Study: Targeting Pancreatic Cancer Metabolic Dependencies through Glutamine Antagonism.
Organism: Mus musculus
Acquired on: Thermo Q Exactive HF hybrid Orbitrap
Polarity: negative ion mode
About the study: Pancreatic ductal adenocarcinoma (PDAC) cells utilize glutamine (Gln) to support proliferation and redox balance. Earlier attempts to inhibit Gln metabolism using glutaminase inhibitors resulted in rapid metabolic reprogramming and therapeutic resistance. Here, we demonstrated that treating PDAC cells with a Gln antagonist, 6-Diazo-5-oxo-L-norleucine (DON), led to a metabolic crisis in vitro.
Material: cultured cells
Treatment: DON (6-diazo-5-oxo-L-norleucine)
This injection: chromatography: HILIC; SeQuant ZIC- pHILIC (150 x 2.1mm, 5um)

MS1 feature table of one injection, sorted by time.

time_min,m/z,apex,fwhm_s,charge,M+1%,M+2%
24.78,78.1058,1.2e5,31,-,-,-
24.78,228.1143,1.1e5,22,-,-,-
24.78,78.0815,1.1e5,27,-,-,-
24.78,78.1076,1.0e5,18,-,-,-
24.78,78.1206,8.2e4,26,-,-,-
24.78,216.9544,8.0e4,28,-,-,-
24.78,122.0216,6.9e4,23,-,-,-
24.78,349.3886,6.8e4,18,-,-,-
24.78,80.0234,6.5e4,31,-,-,-
24.78,333.4512,6.4e4,27,-,-,-
24.78,122.0207,6.1e4,8,-,-,-
24.78,78.1179,5.6e4,27,-,-,-
24.78,228.8056,5.6e4,31,-,-,-
24.78,97.0042,5.5e4,15,-,-,-
24.82,141.0070,1.6e5,34,-,-,-
24.82,520.8433,1.4e5,13,-,-,-
24.82,122.0404,1.3e5,24,-,-,-
24.82,580.3098,1.3e5,23,2,92,-
24.82,78.0895,1.2e5,13,-,-,-
24.82,166.9949,1.2e5,31,-,-,-
24.82,507.0375,1.1e5,21,-,-,-
24.82,122.0076,1.0e5,21,-,-,-
24.82,122.0420,1.0e5,29,-,-,-
24.82,78.0988,9.8e4,14,-,-,-
24.82,122.0191,9.8e4,24,-,-,-
24.82,122.0490,9.4e4,28,-,-,-
24.82,122.0707,9.1e4,22,-,-,-
24.82,122.0305,9.0e4,23,-,-,-
24.82,203.0039,8.8e4,24,-,-,-
24.82,134.9717,8.5e4,27,-,-,-
24.82,122.0529,8.4e4,29,-,-,-
24.82,78.1003,7.7e4,18,-,-,-
24.82,93.8175,7.1e4,15,-,-,-
24.82,78.0703,7.1e4,24,-,-,-
24.82,613.0690,6.7e4,15,-,-,-
24.82,78.0765,6.1e4,25,-,-,-
24.82,78.1492,5.9e4,26,-,-,-
24.82,313.0139,5.7e4,8,-,-,-
24.84,122.0343,1.7e5,17,-,-,-
24.84,791.7369,1.4e5,14,-,-,-
24.84,122.0324,1.3e5,26,-,-,-
24.84,78.1091,1.2e5,18,-,-,-
24.84,122.0819,1.1e5,14,-,-,-
24.84,78.1098,1.1e5,16,-,-,-
24.84,122.0110,1.0e5,25,-,-,-
24.84,161.9508,9.4e4,14,-,-,-
24.84,488.3244,8.8e4,26,-,-,-
24.84,296.9181,8.3e4,17,-,-,-
24.84,122.0677,8.1e4,24,-,-,-
24.84,122.0546,7.4e4,30,-,-,-
24.84,78.0949,7.2e4,26,-,-,-
24.84,205.9647,6.7e4,7,-,-,-
24.84,626.8087,6.6e4,16,-,-,-
24.84,93.8205,6.2e4,31,-,-,-
24.84,78.1251,5.8e4,26,-,-,-
24.84,78.0756,5.7e4,17,-,-,-
24.84,312.0107,5.6e4,37,-,-,-
24.84,78.0779,4.6e4,27,-,-,-
24.87,122.0126,1.8e5,20,-,-,-
24.87,100.0001,1.6e5,24,-,-,-
24.87,78.1260,1.5e5,15,-,-,-
24.87,121.9917,1.5e5,15,-,-,-
24.87,190.9538,1.5e5,21,-,-,-
24.87,78.0794,1.5e5,12,-,-,-
24.87,78.1083,1.4e5,19,-,-,-
24.87,758.7509,1.2e5,24,-,-,-
24.87,378.8851,1.2e5,19,-,-,-
24.87,506.6268,1.1e5,17,-,-,-
24.87,256.9259,1.1e5,25,-,-,-
24.87,547.3244,1.0e5,10,-,-,-
24.87,162.8842,9.8e4,17,-,-,-
24.87,78.1197,9.7e4,21,-,-,-
24.87,122.0289,9.7e4,21,-,-,-
24.87,654.7850,9.6e4,24,-,-,-
24.87,162.9835,8.6e4,25,-,-,-
24.87,165.9721,8.1e4,15,-,-,-
24.87,82.9723,6.6e4,30,-,-,-
24.87,78.0863,6.5e4,23,-,-,-
24.87,612.5201,6.2e4,8,-,-,-
24.87,163.0347,5.0e4,15,-,-,-
24.87,227.9234,4.4e4,19,-,-,-
24.87,374.8869,4.4e4,15,-,-,-
24.87,104.9334,4.2e4,18,-,-,-
24.90,140.9462,1.7e5,15,-,-,-
24.90,78.1107,1.6e5,13,-,-,-
24.90,315.4001,1.6e5,22,-,-,-
24.90,162.4680,1.6e5,15,-,-,-
24.90,163.4518,1.5e5,22,-,-,-
24.90,78.1120,1.3e5,18,-,-,-
24.90,78.0877,1.3e5,18,-,-,-
24.90,122.0430,1.2e5,21,-,-,-
24.90,389.8759,1.2e5,12,-,-,-
24.90,122.0807,1.2e5,27,-,-,-
24.90,122.0062,1.2e5,18,-,-,-
24.90,122.0511,1.1e5,19,-,-,-
24.90,122.0094,1.0e5,18,-,-,-
24.90,78.0902,8.7e4,22,-,-,-
24.90,303.9082,8.0e4,18,-,-,-
24.90,78.1122,7.7e4,28,-,-,-
24.90,388.3785,7.0e4,21,-,-,-
24.90,844.7171,6.9e4,15,-,-,-
24.90,601.8027,6.8e4,22,-,-,-
24.90,122.1256,6.2e4,27,-,-,-
24.90,78.1243,5.5e4,30,-,-,-
24.90,156.9537,5.2e4,14,-,-,-
24.90,105.2291,3.9e4,11,-,-,-
24.93,692.7782,1.8e5,21,-,-,-
24.93,586.8152,1.8e5,13,-,-,-
24.93,78.1262,1.6e5,12,-,-,-
24.93,121.9927,1.3e5,25,-,-,-
24.93,825.7258,1.2e5,18,-,-,-
24.93,122.0477,1.2e5,18,-,-,-
24.93,78.0805,1.2e5,25,-,-,-
24.93,114.9350,1.2e5,30,-,-,-
24.93,864.7135,9.9e4,21,-,-,-
24.93,229.7524,9.9e4,28,-,-,-
24.93,362.8907,8.9e4,18,-,-,-
24.93,78.0693,8.0e4,19,-,-,-
24.93,202.8992,7.1e4,24,-,-,-
24.93,121.9704,6.5e4,25,-,-,-
24.93,707.7675,6.0e4,13,-,-,-
24.93,87.3317,5.9e4,29,-,-,-
24.93,228.1811,5.8e4,21,-,-,-
24.93,331.8920,5.8e4,10,-,-,-
24.93,78.1216,5.3e4,23,-,-,-
24.93,590.8129,5.3e4,15,-,-,-
24.93,217.0068,5.2e4,25,-,-,-
24.93,81.9897,4.8e4,18,-,-,-
24.93,184.9216,4.3e4,24,-,-,-
24.96,162.4684,1.5e5,6,-,-,-
24.96,633.2915,1.4e5,14,-,-,-
24.96,78.0811,1.2e5,22,-,-,-
24.96,719.2593,1.0e5,10,-,-,-
24.96,225.9678,1.0e5,22,-,-,-
24.96,384.8751,9.5e4,14,-,-,-
24.96,506.6214,9.2e4,19,-,-,-
24.96,163.4113,8.9e4,23,-,-,-
24.96,527.3270,8.0e4,18,-,-,-
24.96,206.8948,7.7e4,39,-,-,-
24.96,78.1211,6.9e4,29,-,-,-
24.96,908.7027,6.4e4,14,-,-,-
24.96,739.2558,6.0e4,26,-,-,-
24.96,121.9480,5.9e4,29,-,-,-
24.96,78.0580,5.9e4,24,-,-,-
24.96,122.1035,5.5e4,30,-,-,-
24.96,79.9975,5.3e4,32,-,-,-
24.96,403.3302,5.2e4,8,-,-,-
24.96,124.0002,5.2e4,12,-,-,-
24.98,666.2780,1.5e5,15,-,-,-
24.98,78.1063,1.2e5,17,-,-,-
24.98,185.9751,1.1e5,29,-,-,-
24.98,78.0964,9.0e4,13,-,-,-
24.98,207.9526,8.9e4,29,-,-,-
24.98,93.8190,8.8e4,19,-,-,-
24.98,122.0641,8.4e4,30,-,-,-
24.98,78.1068,7.1e4,15,-,-,-
24.98,162.9319,5.6e4,16,-,-,-
24.98,229.6846,5.6e4,16,-,-,-
24.98,352.8609,5.4e4,30,-,-,-
24.98,264.9077,4.7e4,17,-,-,-
25.01,124.9703,1.7e5,29,-,-,-
25.01,162.3257,9.1e4,16,-,-,-
25.01,207.0028,9.1e4,31,-,-,-
25.01,78.0643,4.9e4,26,-,-,-
25.03,101.0031,1.9e5,20,-,-,-
25.03,100.9663,1.5e5,16,-,-,-
25.03,78.1268,1.2e5,22,-,-,-
25.03,163.5964,1.0e5,28,-,-,-
25.03,162.3249,8.7e4,26,-,-,-
25.03,166.9960,8.4e4,19,-,-,-
25.03,116.9330,7.4e4,56,-,-,-
25.03,180.9251,7.3e4,8,-,-,-
25.03,166.9179,6.6e4,14,-,-,-
25.03,165.9725,6.1e4,11,-,-,-
25.03,96.9696,4.2e4,15,-,-,-
25.06,190.9539,8.7e4,10,-,-,-
25.06,227.8762,7.7e4,25,-,-,-
25.06,229.9930,7.2e4,28,-,-,-
25.06,122.0173,6.4e4,14,-,-,-
25.06,355.8713,4.9e4,11,-,-,-
25.06,158.9425,4.6e4,14,-,-,-
25.06,93.8213,4.1e4,7,-,-,-
25.06,179.0550,3.8e4,30,-,-,-
25.08,93.0174,7.3e4,12,-,-,-
25.08,122.0560,6.8e4,10,-,-,-
25.08,178.9329,2.8e4,20,-,-,-
25.10,78.0810,4.2e4,5,-,-,-
25.10,331.8927,2.8e4,10,-,-,-
25.12,122.0617,1.1e5,18,-,-,-
25.12,204.9121,4.3e4,15,-,-,-
25.12,200.9563,2.9e4,11,-,-,-
25.14,141.0077,1.1e5,14,-,-,-
25.14,207.0037,4.6e4,13,-,-,-
25.14,436.8432,3.6e4,8,-,-,-
25.14,96.9699,3.1e4,11,-,-,-
25.14,93.8189,2.9e4,6,-,-,-
25.16,80.0237,3.5e4,13,-,-,-
25.16,206.8962,3.5e4,11,-,-,-
25.18,140.9470,1.1e5,18,-,-,-
25.18,122.0327,1.1e5,5,-,-,-
